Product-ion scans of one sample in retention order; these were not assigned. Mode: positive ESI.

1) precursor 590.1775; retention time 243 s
mass/charge rel. int.
345.240     100
349.140     68
243.174     39
371.103     39
476.145     27
265.089     26
81.031      25
229.085     16
125.057     15
266.076     15
257.065     12
346.241     12
361.232     11
183.100     10
251.068     9
275.079     9
285.107     8
359.106     8
362.101     7
350.145     6
370.996     6
244.175     6

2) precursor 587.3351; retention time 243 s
mass/charge rel. int.
345.241     100
349.138     70
243.170     66
265.087     60
476.142     58
371.103     52
81.031      47
346.244     45
125.058     36
267.034     29
244.173     24
187.036     23
160.047     17
327.161     17
183.099     16
361.249     15
266.084     15
238.008     14
203.178     13
331.043     13
380.101     13
175.036     13

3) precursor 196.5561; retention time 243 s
mass/charge rel. int.
170.042     100
161.035     67
152.031     58
182.054     31
193.056     30
179.045     29
173.042     14
134.020     14
165.069     11
143.024     10
155.086     8
143.088     7
175.047     6
155.035     6
133.040     6
184.092     6
171.047     5
144.059     5
163.031     5
164.041     5
184.051     5
156.045     5

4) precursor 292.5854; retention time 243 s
mass/charge rel. int.
251.068     100
269.080     25
252.072     15
290.078     6
270.080     5
251.016     3
283.124     3
277.065     3
268.077     2
289.061     2
236.889     2
153.114     2
223.050     2
280.056     2
282.084     2
198.053     2
286.078     2
169.009     2
235.112     2
90.975      2
237.097     2
277.111     2

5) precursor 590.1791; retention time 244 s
mass/charge rel. int.
345.242     100
371.105     54
349.143     51
265.085     35
81.030      33
476.140     29
266.071     29
243.170     28
346.246     22
125.057     20
380.108     19
183.100     9
350.149     9
257.069     8
362.098     8
267.105     8
267.035     7
269.080     7
379.070     7
229.085     6
135.114     6
267.060     6

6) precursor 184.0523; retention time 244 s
mass/charge rel. int.
170.040     100
159.968     70
161.038     69
97.968      66
141.958     60
155.084     57
143.027     48
152.031     43
179.048     37
129.073     35
165.086     31
161.099     29
95.053      24
172.075     22
169.069     20
173.051     20
112.950     19
160.011     19
163.102     19
168.057     18
156.054     17
180.050     17

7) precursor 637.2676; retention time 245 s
mass/charge rel. int.
163.145     100
229.084     82
159.031     71
369.111     65
371.103     65
405.122     64
411.132     45
121.102     44
598.188     44
387.112     41
429.124     37
372.111     35
597.198     34
420.160     34
141.022     33
203.181     31
266.064     30
259.099     29
177.041     26
195.054     25
379.237     25
398.169     25

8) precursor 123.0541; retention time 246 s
mass/charge rel. int.
123.056     100
109.030     17
80.053      15
79.016      14
105.071     12
90.944      5

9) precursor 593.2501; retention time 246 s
mass/charge rel. int.
349.142     100
371.105     47
266.070     32
476.148     30
350.144     29
477.134     21
257.068     21
229.088     20
275.077     16
265.078     14
378.116     12
125.054     11
362.104     9
285.048     9
230.085     9
279.111     9
372.106     9
369.815     8
367.144     8
337.111     8
264.075     8
267.029     8

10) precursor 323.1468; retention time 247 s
mass/charge rel. int.
281.079     100
323.148     74
299.088     22
282.081     16
290.081     11
239.072     10
300.090     10
241.047     9
183.079     7
321.150     7
297.107     6
259.099     5
255.066     5
321.246     5
294.768     5
131.085     4
307.689     4
211.075     4
199.053     4
321.205     4
143.085     4
269.122     3

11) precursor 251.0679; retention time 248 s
mass/charge rel. int.
251.067     100
115.019     4
166.072     3
123.079     3
112.990     3
245.100     3
163.109     3
95.049      3
237.059     3
207.098     3
83.009      2
124.052     2

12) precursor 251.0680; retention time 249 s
mass/charge rel. int.
251.068     100
195.062     4
172.990     3
95.086      3
113.066     3
133.060     3
112.968     2
219.021     2
249.146     2
88.124      2
119.085     2
212.012     2
159.029     2
123.115     2
223.072     1
124.003     1

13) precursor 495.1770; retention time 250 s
mass/charge rel. int.
265.084     100
267.100     28
266.087     20
251.069     19
268.102     9
269.078     5
285.112     5
252.069     4
380.116     3
265.136     2
259.095     2
384.110     2
265.184     2
248.192     1
253.084     1
270.062     1
290.081     1
267.057     1
272.244     1
283.113     1
378.099     1
392.129     1

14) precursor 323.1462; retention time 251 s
mass/charge rel. int.
323.146     100
281.082     91
282.085     36
299.090     28
300.090     19
321.151     16
227.070     11
219.026     11
211.074     11
297.114     10
178.059     9
262.988     9
242.088     8
239.069     8
203.179     8
305.837     8
85.099      7
311.073     7
319.047     7
209.086     7
243.063     7
169.096     7

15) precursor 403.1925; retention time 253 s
mass/charge rel. int.
371.103     100
80.948      82
403.188     56
380.105     52
335.124     40
336.992     33
362.099     32
285.042     31
303.053     29
334.118     27
197.016     24
333.061     23
385.092     22
228.047     21
266.250     20
101.060     19
254.059     19
257.065     19
229.082     19
282.063     19
373.104     19
248.099     18

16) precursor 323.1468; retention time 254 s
mass/charge rel. int.
281.079     100
323.149     52
282.082     10
290.092     9
239.067     8
297.111     7
271.093     6
210.070     6
155.088     5
299.103     5
301.091     4
288.995     4
150.952     4
219.183     4
227.086     4
257.049     4
285.046     4
147.043     4
213.130     4
280.131     4
269.120     4
159.116     3

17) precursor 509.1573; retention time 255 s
mass/charge rel. int.
281.079     100
251.068     33
299.089     19
265.084     17
282.084     11
269.076     7
267.100     6
280.134     4
266.081     3
252.068     3
283.086     3
386.112     2
213.051     2
261.070     2
229.085     2
322.105     2
340.919     1
300.099     1
402.102     1
305.095     1
238.911     1
270.095     1

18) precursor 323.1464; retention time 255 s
mass/charge rel. int.
281.080     100
323.147     65
299.089     26
282.075     20
321.136     10
183.081     9
300.095     7
259.102     7
257.071     6
238.064     6
285.044     6
305.170     5
302.098     5
276.078     5
182.069     5
190.057     5
141.069     5
196.047     5
157.089     5
255.064     5
304.089     5
239.066     5

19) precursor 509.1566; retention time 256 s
mass/charge rel. int.
281.079     100
251.069     36
265.085     27
282.081     20
299.092     20
267.095     7
252.072     6
266.088     4
269.076     4
300.106     4
287.072     3
253.081     2
213.060     2
280.132     2
268.107     2
323.103     2
229.083     2
293.110     2
395.135     2
401.115     2
257.064     2
266.175     2

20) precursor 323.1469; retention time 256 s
mass/charge rel. int.
281.079     100
323.148     61
239.069     29
290.078     26
241.051     25
255.065     24
211.076     22
299.090     21
282.084     16
300.099     15
285.117     12
183.078     11
213.054     11
254.097     11
297.108     10
253.091     10
158.037     8
321.156     8
135.120     8
170.046     7
283.092     7
283.146     7

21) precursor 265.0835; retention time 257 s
mass/charge rel. int.
265.085     100
218.072     19
134.066     13
195.053     13
159.031     10
155.024     8
253.118     8
106.965     7
101.003     6
139.034     6
177.002     6
184.092     6
204.100     6
249.108     5
155.088     5
160.040     5
134.041     5
189.052     5
205.187     5
177.044     4
247.082     3
164.980     3

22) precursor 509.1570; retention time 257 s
mass/charge rel. int.
281.079     100
251.069     33
265.083     24
299.091     17
282.083     16
269.081     7
266.087     4
252.070     4
267.100     3
300.090     2
300.113     2
281.131     2
280.132     2
283.093     2
372.094     2
258.089     2
187.059     1
386.113     1
268.100     1
220.838     1
174.051     1
410.115     1

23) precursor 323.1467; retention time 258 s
mass/charge rel. int.
281.078     100
323.147     50
282.082     22
299.087     22
241.051     14
321.146     12
297.108     11
229.090     9
300.101     7
290.077     6
211.083     6
285.116     6
239.071     6
257.047     5
265.080     4
214.065     4
225.045     4
161.040     4
141.068     4
217.046     4
183.076     4
213.053     4

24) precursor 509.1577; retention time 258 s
mass/charge rel. int.
281.079     100
251.067     45
299.087     27
269.077     16
265.084     14
282.083     12
252.072     8
267.105     5
266.091     4
270.083     3
283.085     3
229.090     3
322.102     2
300.104     2
280.128     2
377.102     2
250.090     1
388.088     1
292.108     1
202.059     1
311.139     1
279.156     1

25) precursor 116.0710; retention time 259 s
mass/charge rel. int.
116.071     100
81.036      9
97.991      7
97.933      4

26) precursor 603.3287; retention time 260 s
mass/charge rel. int.
345.240     100
349.141     62
243.172     39
81.030      38
125.057     25
491.143     15
346.252     15
281.079     10
386.110     8
183.097     6
244.181     6
377.123     6
266.067     6
350.142     6
229.088     5
282.083     5
163.151     4
327.157     4
361.230     4
143.068     4
297.036     4
347.254     4

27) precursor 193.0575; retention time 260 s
mass/charge rel. int.
170.042     100
143.026     85
161.036     64
135.040     49
179.043     35
152.030     34
185.060     33
155.999     28
181.089     24
182.033     23
133.042     23
160.015     21
193.058     21
169.054     20
134.020     20
119.050     19
121.022     18
160.891     18
129.030     18
127.053     17
149.136     16
171.007     14

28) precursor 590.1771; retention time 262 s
mass/charge rel. int.
349.141     100
345.241     79
243.171     34
81.029      33
265.083     27
257.064     26
371.104     25
362.099     17
275.077     17
125.056     15
248.058     15
346.248     15
229.089     14
476.139     14
380.114     12
303.053     12
266.068     12
285.039     9
333.206     9
213.054     8
267.031     8
372.100     8

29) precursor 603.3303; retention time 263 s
mass/charge rel. int.
345.242     100
349.139     55
81.032      37
243.173     37
346.243     27
281.080     20
125.055     18
491.137     13
386.108     13
259.097     10
350.142     9
183.105     8
244.175     7
377.128     7
272.070     6
395.115     6
379.080     5
377.102     5
185.059     5
266.069     5
303.055     4
347.248     4

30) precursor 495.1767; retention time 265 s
mass/charge rel. int.
265.084     100
267.100     31
251.070     28
266.086     13
268.104     5
269.082     5
252.073     4
285.108     3
270.088     2
380.120     2
387.113     2
371.103     2
394.102     1
267.040     1
243.101     1
253.071     1
303.051     1
384.105     1
183.058     1
248.063     1
379.119     1
227.029     1

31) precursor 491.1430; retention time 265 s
mass/charge rel. int.
265.084     100
267.102     21
251.067     15
266.088     11
386.111     11
260.100     7
245.117     6
229.088     6
395.127     4
269.079     4
213.055     3
285.110     3
380.119     3
229.048     3
275.075     2
272.067     2
175.036     2
262.190     2
285.043     2
303.049     2
264.076     2
159.038     2

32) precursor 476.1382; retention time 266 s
mass/charge rel. int.
251.069     100
229.086     18
269.080     12
245.120     10
371.103     9
252.072     6
266.070     6
257.064     5
230.086     3
175.037     3
362.094     2
270.087     2
246.124     2
275.076     2
215.977     2
285.039     2
229.907     2
303.053     1
476.140     1
365.113     1
142.078     1
473.248     1

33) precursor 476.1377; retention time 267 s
mass/charge rel. int.
251.069     100
229.085     27
269.078     25
252.073     13
371.105     11
245.117     8
230.088     6
275.076     4
257.061     4
189.055     3
362.101     2
270.075     2
259.064     2
266.065     2
248.064     2
286.046     2
380.111     2
365.109     2
285.034     2
231.091     2
267.033     1
211.080     1

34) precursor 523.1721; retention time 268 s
mass/charge rel. int.
265.084     100
281.078     57
267.099     30
266.084     13
299.084     12
268.108     8
371.102     7
282.080     7
229.085     6
521.139     6
283.085     6
163.148     5
285.109     5
405.126     5
297.095     5
411.661     4
268.224     4
254.048     4
305.086     4
296.091     4
294.090     3
147.116     3

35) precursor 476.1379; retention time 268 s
mass/charge rel. int.
251.068     100
229.085     20
269.078     20
245.116     9
371.105     8
252.070     8
380.113     7
266.068     5
230.088     5
257.062     4
275.074     3
246.120     3
362.099     2
270.086     2
189.055     2
269.026     2
249.116     2
349.071     1
365.109     1
331.049     1
75.086      1
183.081     1

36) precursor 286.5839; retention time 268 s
mass/charge rel. int.
275.075     100
266.068     68
229.089     32
257.069     32
213.055     16
274.082     15
211.070     11
187.071     9
174.051     9
199.036     8
231.083     8
214.058     7
134.023     7
175.037     7
256.068     7
202.129     7
247.014     7
229.061     6
220.923     6
221.026     6
267.032     6
285.083     6

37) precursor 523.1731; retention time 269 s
mass/charge rel. int.
265.084     100
267.099     37
281.083     31
282.082     24
266.087     20
299.092     11
285.113     10
405.121     9
229.087     8
498.501     8
175.041     8
260.108     7
298.154     7
280.148     6
358.142     6
200.966     6
442.484     6
159.032     6
168.099     5
281.133     5
373.001     5
401.114     5

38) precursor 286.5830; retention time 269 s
mass/charge rel. int.
229.087     100
266.070     92
275.075     39
213.059     25
257.063     18
183.082     13
165.066     11
221.040     11
248.054     11
152.029     11
124.079     10
262.931     10
214.065     10
267.030     8
231.073     8
244.056     8
175.023     8
209.036     7
175.038     7
185.056     7
256.997     7
245.013     7

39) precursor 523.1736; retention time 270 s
mass/charge rel. int.
265.087     100
281.079     34
267.096     27
266.084     11
371.102     8
411.131     7
229.088     7
315.107     6
387.115     6
282.085     6
380.107     6
303.076     5
187.036     5
299.090     4
369.095     4
163.149     4
406.210     4
412.135     4
285.108     4
107.084     4
259.069     4
140.077     4

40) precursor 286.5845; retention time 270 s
mass/charge rel. int.
266.072     100
229.085     80
257.067     34
275.083     31
267.032     24
214.063     24
175.040     23
285.051     19
228.973     18
142.080     18
115.060     17
183.083     17
232.988     16
147.039     15
273.079     15
153.067     14
211.071     14
221.053     14
278.073     14
154.073     13
143.087     12
232.079     11

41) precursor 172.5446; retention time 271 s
mass/charge rel. int.
150.014     100
132.004     65
170.041     21
152.039     20
147.029     17
88.013      17
125.988     16
156.091     15
99.003      13
104.007     13
124.036     13
169.070     13
160.014     13
171.044     13
112.955     12
155.084     12
118.058     12
89.962      12
122.017     10
131.019     10
97.993      8
154.872     7

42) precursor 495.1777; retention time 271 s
mass/charge rel. int.
265.084     100
267.099     28
251.070     24
266.088     15
269.079     8
285.110     6
268.105     5
252.074     3
213.054     2
371.104     2
229.089     2
283.092     2
378.115     2
386.113     2
270.087     2
387.106     2
356.102     2
286.117     1
271.085     1
251.152     1
384.108     1
303.054     1

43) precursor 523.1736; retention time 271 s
mass/charge rel. int.
265.085     100
281.080     74
266.086     39
267.093     19
521.139     17
282.083     16
299.089     12
371.100     11
229.088     9
95.085      8
300.091     7
260.096     7
268.113     7
385.037     7
273.050     7
412.141     6
163.147     6
135.002     6
321.081     6
207.111     5
311.066     5
82.073      5

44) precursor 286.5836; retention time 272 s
mass/charge rel. int.
229.086     100
275.073     70
266.071     50
175.042     21
257.070     20
183.080     17
209.062     16
229.054     16
156.063     13
139.077     12
218.030     12
161.041     12
181.120     12
198.129     12
285.045     12
155.081     11
257.110     11
267.070     11
271.027     9
284.079     9
220.935     9
251.199     9

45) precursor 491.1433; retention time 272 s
mass/charge rel. int.
265.084     100
251.070     23
266.088     17
267.101     12
386.104     11
260.102     10
269.081     7
243.101     6
272.066     6
229.082     6
281.077     6
263.066     5
395.115     4
230.090     4
259.093     4
261.179     4
252.071     3
331.041     3
387.110     3
175.041     3
246.134     3
283.098     3

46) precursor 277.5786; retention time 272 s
mass/charge rel. int.
266.072     100
275.074     41
274.086     39
248.068     26
205.832     26
229.086     23
267.075     21
142.041     19
115.037     18
142.080     18
161.022     17
257.069     17
265.051     15
247.035     14
234.961     13
274.054     13
201.053     13
252.066     13
255.033     13
236.087     13
215.035     12
240.047     12

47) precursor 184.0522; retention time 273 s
mass/charge rel. int.
161.037     100
170.042     79
141.960     52
182.050     47
128.067     40
179.047     38
155.034     31
124.034     31
164.983     23
159.967     22
169.047     20
144.989     19
172.088     17
143.026     17
117.033     16
164.037     16
145.019     16
132.969     15
162.011     15
178.055     15
152.029     14
123.117     14

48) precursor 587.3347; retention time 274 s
mass/charge rel. int.
345.240     100
243.173     74
266.071     55
265.081     48
349.137     34
476.134     25
275.077     25
346.251     25
362.104     24
81.030      22
372.119     22
303.056     21
327.164     21
257.068     19
371.102     18
163.150     17
229.085     16
267.036     14
125.056     14
183.105     12
203.179     12
331.056     12

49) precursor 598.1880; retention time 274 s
mass/charge rel. int.
345.244     100
125.058     57
274.087     52
369.112     43
484.162     37
243.099     35
81.029      34
229.084     33
265.085     32
264.074     31
370.110     31
328.983     26
476.139     25
378.115     25
205.094     24
337.110     24
359.248     24
105.071     24
267.029     23
266.076     22
379.121     22
147.114     21

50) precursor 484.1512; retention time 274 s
mass/charge rel. int.
259.097     100
243.102     25
285.046     14
229.085     13
251.067     12
159.043     12
252.069     11
253.078     9
260.096     9
227.071     8
274.079     8
261.097     8
369.108     7
229.047     7
201.057     7
303.057     7
211.077     6
175.040     6
367.057     6
370.088     6
231.070     5
351.064     5

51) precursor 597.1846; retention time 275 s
mass/charge rel. int.
484.666     100
379.118     64
378.112     44
303.054     39
213.052     37
273.082     36
483.141     34
349.138     30
369.105     30
371.099     28
370.093     27
347.083     26
245.115     25
291.061     25
333.029     24
343.227     24
372.112     24
484.182     24
264.070     23
388.115     22
369.992     21
376.942     21

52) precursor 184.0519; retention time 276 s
mass/charge rel. int.
161.037     100
170.042     65
182.051     54
156.138     38
90.948      25
97.969      18
141.957     17
159.973     17
152.031     15
175.036     15
139.053     13
163.114     12
161.199     10
109.103     9
177.979     9
97.995      8
137.098     8
143.029     8
171.042     8
173.218     8
84.959      8
125.986     8

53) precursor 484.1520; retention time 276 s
mass/charge rel. int.
259.097     100
252.073     32
243.098     13
260.102     12
253.076     12
251.070     11
229.084     11
213.049     10
227.077     8
379.131     8
370.117     8
264.074     7
369.111     6
371.078     6
378.113     5
373.133     5
189.048     5
253.041     5
306.995     5
239.043     4
271.086     4
314.123     4

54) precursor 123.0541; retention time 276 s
mass/charge rel. int.
123.055     100
88.023      11
99.944      7

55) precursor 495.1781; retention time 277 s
mass/charge rel. int.
265.083     100
267.098     34
251.069     21
266.088     15
268.107     5
269.082     4
285.108     3
270.081     2
386.105     2
286.115     2
229.086     2
252.072     2
384.112     2
267.039     2
387.107     2
213.048     1
476.657     1
253.065     1
269.209     1
371.099     1
253.141     1
292.093     1

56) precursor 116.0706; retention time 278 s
mass/charge rel. int.
116.070     100
97.032      9
98.976      4

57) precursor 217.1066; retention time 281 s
mass/charge rel. int.
193.059     100
161.035     100
152.032     92
182.048     42
170.038     37
179.046     35
217.107     31
205.063     19
121.101     15
123.082     15
159.067     14
177.046     14
81.944      14
202.066     14
134.017     13
203.062     13
213.054     13
185.066     13
89.960      12
143.027     12
168.096     11
193.008     11

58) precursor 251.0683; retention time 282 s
mass/charge rel. int.
251.069     100
193.086     8
237.058     6
229.098     5
156.025     5
227.061     5
157.031     5
232.133     5
160.975     4
120.038     3
195.066     3
215.141     3
243.062     3
228.923     3
177.056     2

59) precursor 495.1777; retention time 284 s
mass/charge rel. int.
265.084     100
267.099     26
251.069     19
266.085     14
285.109     7
268.102     5
269.078     3
175.035     3
379.138     2
399.108     2
183.078     1
193.066     1
251.127     1
265.768     1
306.960     1
171.095     1
235.981     1
250.056     1
273.070     1
371.031     1
379.099     1
253.139     1

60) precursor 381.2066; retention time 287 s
mass/charge rel. int.
313.145     100
371.100     51
381.202     28
271.096     25
229.085     24
199.013     21
266.072     19
275.079     18
230.089     17
145.064     17
215.104     17
257.065     16
257.077     16
343.042     15
303.059     15
189.046     14
152.032     13
178.021     13
157.086     12
300.148     12
239.088     12
373.112     12

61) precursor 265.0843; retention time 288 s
mass/charge rel. int.
265.087     100
131.050     16
141.022     9
159.038     9
168.043     9
225.055     8
207.144     7
177.040     7
134.062     7
262.026     7
256.059     7
113.063     7
105.031     6
228.840     6
234.030     6
95.086      6
241.044     6
238.148     5
249.181     5
193.019     5
130.999     5
205.074     5

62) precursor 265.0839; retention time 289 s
mass/charge rel. int.
265.086     100
177.044     12
241.093     7
218.071     6
134.066     6
141.024     6
203.057     6
121.024     6
217.065     4
198.064     4
181.077     4
187.039     4
182.045     4
184.085     4
132.047     4
232.051     4
257.136     3
131.085     3
225.023     3
226.126     3
249.263     3
175.029     3

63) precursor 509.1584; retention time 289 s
mass/charge rel. int.
281.081     100
251.068     34
265.083     27
299.090     25
282.083     16
269.081     9
267.101     8
266.088     7
252.070     5
345.242     4
253.078     3
229.086     3
401.112     2
219.142     2
300.090     2
278.209     2
262.949     2
257.063     2
381.172     2
211.050     2
276.079     2
417.105     2

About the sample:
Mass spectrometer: maXis 4G
Run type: blank
Method: maXis 4G LC-MS
Project: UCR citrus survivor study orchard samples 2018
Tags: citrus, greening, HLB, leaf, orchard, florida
